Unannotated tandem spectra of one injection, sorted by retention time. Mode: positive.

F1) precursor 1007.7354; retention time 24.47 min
1007.738 100

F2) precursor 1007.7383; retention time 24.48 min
1007.737 100

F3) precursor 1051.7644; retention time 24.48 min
769.505 2
770.514 1
771.521 3
1051.763 100

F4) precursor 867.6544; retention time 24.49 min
867.654 100

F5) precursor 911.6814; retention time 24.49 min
911.679 100

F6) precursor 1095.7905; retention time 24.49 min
813.535 1
815.546 2
1095.788 100

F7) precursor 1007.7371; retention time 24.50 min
725.484 1
727.494 1
1007.737 100

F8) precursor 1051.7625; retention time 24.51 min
769.505 3
770.512 1
771.518 3
772.525 1
841.529 1
1051.762 100

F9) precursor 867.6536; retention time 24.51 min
867.652 100

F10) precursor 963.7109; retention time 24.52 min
963.710 100

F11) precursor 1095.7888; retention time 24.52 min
813.532 3
814.536 2
815.549 2
816.554 2
1095.790 100

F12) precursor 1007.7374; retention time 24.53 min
725.482 1
726.485 1
727.494 1
797.504 1
1007.737 100

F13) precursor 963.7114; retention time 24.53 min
683.469 1
963.710 100

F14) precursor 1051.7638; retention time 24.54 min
769.506 2
770.509 1
771.521 2
772.527 1
1051.763 100

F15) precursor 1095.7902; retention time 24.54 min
813.532 2
815.547 2
1095.789 100

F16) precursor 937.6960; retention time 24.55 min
937.695 100

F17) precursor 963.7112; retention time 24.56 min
963.711 100

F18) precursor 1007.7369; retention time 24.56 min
725.481 1
727.494 1
1007.737 100

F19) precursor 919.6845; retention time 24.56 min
919.685 100

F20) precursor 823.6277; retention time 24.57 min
823.628 100

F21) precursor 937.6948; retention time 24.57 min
935.658 5
937.695 100

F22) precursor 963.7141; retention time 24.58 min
683.469 1
963.711 100

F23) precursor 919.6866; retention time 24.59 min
919.684 100

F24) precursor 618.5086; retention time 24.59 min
348.252 2
618.507 100

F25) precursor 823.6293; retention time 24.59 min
823.628 100

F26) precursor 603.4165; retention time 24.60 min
603.416 100

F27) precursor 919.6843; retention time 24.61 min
919.684 100

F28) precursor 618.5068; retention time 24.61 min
348.253 2
618.507 100

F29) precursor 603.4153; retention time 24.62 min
603.416 100

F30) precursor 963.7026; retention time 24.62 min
370.233 1
640.488 1
963.711 100

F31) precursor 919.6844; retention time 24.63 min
919.685 100

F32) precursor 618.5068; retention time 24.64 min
348.252 2
618.507 100

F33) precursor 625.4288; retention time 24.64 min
70.065 1
115.086 1
622.931 2
625.429 100

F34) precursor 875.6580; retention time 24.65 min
875.658 100

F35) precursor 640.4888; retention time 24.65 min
120.004 2
370.233 9
371.237 3
640.489 100

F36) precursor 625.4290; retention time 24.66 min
70.065 1
622.931 1
625.429 100

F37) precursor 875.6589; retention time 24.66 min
875.657 100

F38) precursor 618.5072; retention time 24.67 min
348.251 2
618.507 100

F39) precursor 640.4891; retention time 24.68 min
370.233 11
640.489 100

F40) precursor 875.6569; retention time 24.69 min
875.657 100

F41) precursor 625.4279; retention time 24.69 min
625.429 100

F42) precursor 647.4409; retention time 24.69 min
307.265 1
612.422 1
644.944 2
647.442 100

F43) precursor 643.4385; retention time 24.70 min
255.231 1
307.263 2
309.279 4
641.492 11
643.439 100

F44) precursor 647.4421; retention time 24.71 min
307.263 1
309.279 1
644.940 1
647.441 100

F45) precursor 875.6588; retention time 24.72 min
226.952 1
875.658 100

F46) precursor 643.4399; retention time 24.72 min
81.069 1
255.231 1
307.263 3
309.279 5
310.282 1
577.479 2
641.493 2
643.440 100

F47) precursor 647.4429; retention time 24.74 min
307.264 1
309.280 1
644.944 1
647.442 100

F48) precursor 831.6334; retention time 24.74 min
831.632 100

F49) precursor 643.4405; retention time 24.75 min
69.070 1
255.232 2
307.264 6
309.280 9
310.283 2
577.480 2
643.439 100

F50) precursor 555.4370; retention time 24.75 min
287.197 100
288.200 17
313.213 6
555.436 26

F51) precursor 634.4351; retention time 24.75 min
137.069 5
632.439 2
634.434 100

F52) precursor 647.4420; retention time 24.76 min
307.264 1
309.279 1
644.944 1
647.442 100

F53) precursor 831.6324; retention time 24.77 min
831.633 100

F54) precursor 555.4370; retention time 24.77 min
287.196 100
288.200 17
313.212 6
555.437 27

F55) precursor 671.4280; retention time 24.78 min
69.069 4
149.002 3
150.011 5
158.998 2
160.006 6
199.054 5
200.062 6
263.086 2
267.117 2
603.497 3
605.415 41
606.418 19
607.414 18
608.415 6
623.426 7
624.430 4
625.424 3
669.455 100

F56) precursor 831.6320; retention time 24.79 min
831.633 100

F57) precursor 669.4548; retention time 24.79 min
150.010 2
160.006 2
199.054 2
200.062 5
263.086 1
267.118 2
307.263 1
309.279 2
331.148 1
603.494 1
605.413 12
606.418 4
607.414 2
623.424 5
624.428 1
634.434 1
666.958 1
669.455 100

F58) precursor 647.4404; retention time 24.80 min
309.280 1
647.442 100

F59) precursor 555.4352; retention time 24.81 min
287.196 100
288.199 16
313.212 5
555.435 22

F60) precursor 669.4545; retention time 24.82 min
160.005 1
199.054 1
200.063 2
267.117 1
307.264 1
309.279 2
331.148 1
605.414 4
606.418 1
607.413 1
623.423 1
666.956 1
669.455 100

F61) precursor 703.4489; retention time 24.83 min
647.945 3
669.455 100
669.957 75
670.459 31
670.960 10
671.460 3
701.582 4

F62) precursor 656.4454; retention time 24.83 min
589.481 6
590.484 2
654.450 6
656.448 100

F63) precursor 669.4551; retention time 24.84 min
307.264 2
308.267 1
309.279 2
310.283 1
605.415 1
666.957 1
669.454 100

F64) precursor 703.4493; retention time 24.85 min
669.456 100
669.957 82
670.459 33
670.960 9
701.580 3

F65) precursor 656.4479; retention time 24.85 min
413.274 2
589.480 2
654.449 6
656.447 100

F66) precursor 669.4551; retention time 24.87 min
307.264 2
309.279 3
310.284 1
666.957 1
669.455 100

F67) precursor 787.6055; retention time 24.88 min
669.454 8
669.956 6
670.460 2
699.554 2
787.606 100

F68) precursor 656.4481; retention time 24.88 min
413.277 2
589.480 2
654.450 6
656.447 100

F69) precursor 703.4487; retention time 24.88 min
669.455 100
669.957 82
670.459 36
670.958 8
671.461 3
701.578 3

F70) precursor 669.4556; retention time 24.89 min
307.264 1
309.280 3
666.956 1
669.454 100

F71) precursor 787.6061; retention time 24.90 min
669.455 4
669.958 3
787.606 100

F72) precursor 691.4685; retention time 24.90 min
307.265 1
309.280 2
637.555 1
656.446 3
656.949 2
657.451 1
691.469 100

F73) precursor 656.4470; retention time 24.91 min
413.276 3
654.451 7
656.448 100

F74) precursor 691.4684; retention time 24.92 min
307.264 2
308.267 1
309.279 2
310.284 1
637.552 1
656.448 1
656.948 1
688.974 1
691.469 100

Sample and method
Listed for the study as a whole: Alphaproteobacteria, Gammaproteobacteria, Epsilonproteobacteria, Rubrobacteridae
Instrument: maXis
This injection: material: bacterial cells; method: C18 reversed phase, positive ESI, maXis QToF; extract: acetone extract of biomass
Dataset: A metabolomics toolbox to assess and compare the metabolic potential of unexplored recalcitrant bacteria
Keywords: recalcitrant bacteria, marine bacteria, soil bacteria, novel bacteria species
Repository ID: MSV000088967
